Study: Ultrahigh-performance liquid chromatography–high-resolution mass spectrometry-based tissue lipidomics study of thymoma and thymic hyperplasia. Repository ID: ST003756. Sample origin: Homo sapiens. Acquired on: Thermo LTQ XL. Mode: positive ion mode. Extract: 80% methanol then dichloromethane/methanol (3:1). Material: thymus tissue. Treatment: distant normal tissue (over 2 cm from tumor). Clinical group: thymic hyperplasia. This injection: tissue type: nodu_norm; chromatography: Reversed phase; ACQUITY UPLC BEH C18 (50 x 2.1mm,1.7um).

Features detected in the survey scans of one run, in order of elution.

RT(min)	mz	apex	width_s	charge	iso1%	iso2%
1.03	920.615	7.4e3	12	2	88	-
1.03	530.210	7.2e3	9	-	-	-
1.03	366.336	6.5e3	10	-	-	-
1.03	172.116	6.2e3	5	-	-	-
1.03	333.300	6.2e3	6	-	-	-
1.03	533.278	5.4e3	6	-	-	-
1.03	438.297	4.8e3	9	-	-	-
1.03	530.403	4.7e3	7	-	-	-
1.03	966.189	4.6e3	8	-	-	-
1.03	408.292	4.4e3	5	-	-	-
1.03	157.134	3.9e3	15	-	-	-
1.03	649.106	3.9e3	7	3	98	-
1.03	200.165	3.8e3	7	-	-	-
1.03	268.264	3.5e3	6	-	-	-
1.03	265.144	3.5e3	7	-	-	-
1.03	582.403	3.4e3	10	-	-	-
1.04	324.363	2.1e4	12	-	-	-
1.04	325.321	1.8e4	9	1	36	-
1.04	628.498	1.0e4	9	1	40	-
1.04	258.222	1.0e4	8	-	-	-
1.04	380.352	8.9e3	9	-	-	-
1.04	338.378	7.1e3	16	-	-	-
1.04	942.627	6.2e3	6	2	70	-
1.04	634.430	5.0e3	6	-	-	-
1.04	676.452	4.9e3	9	-	-	-
1.04	151.097	4.5e3	5	-	-	-
1.04	168.123	4.1e3	8	-	-	-
1.04	171.992	4.1e3	15	-	-	-
1.04	218.140	3.7e3	8	-	-	-
1.04	547.517	3.1e3	4	-	-	-
1.04	340.357	3.1e3	6	-	-	-
1.04	246.222	3.1e3	6	-	-	-
1.04	139.123	2.9e3	9	-	-	-
1.04	371.316	2.8e3	10	-	-	-
1.06	382.331	1.6e4	30	-	-	-
1.06	399.394	1.3e4	5	-	-	-
1.06	876.586	1.1e4	8	2	89	-
1.06	898.600	7.8e3	7	2	101	-
1.06	294.279	5.5e3	8	-	-	-
1.06	899.118	4.3e3	7	-	-	-
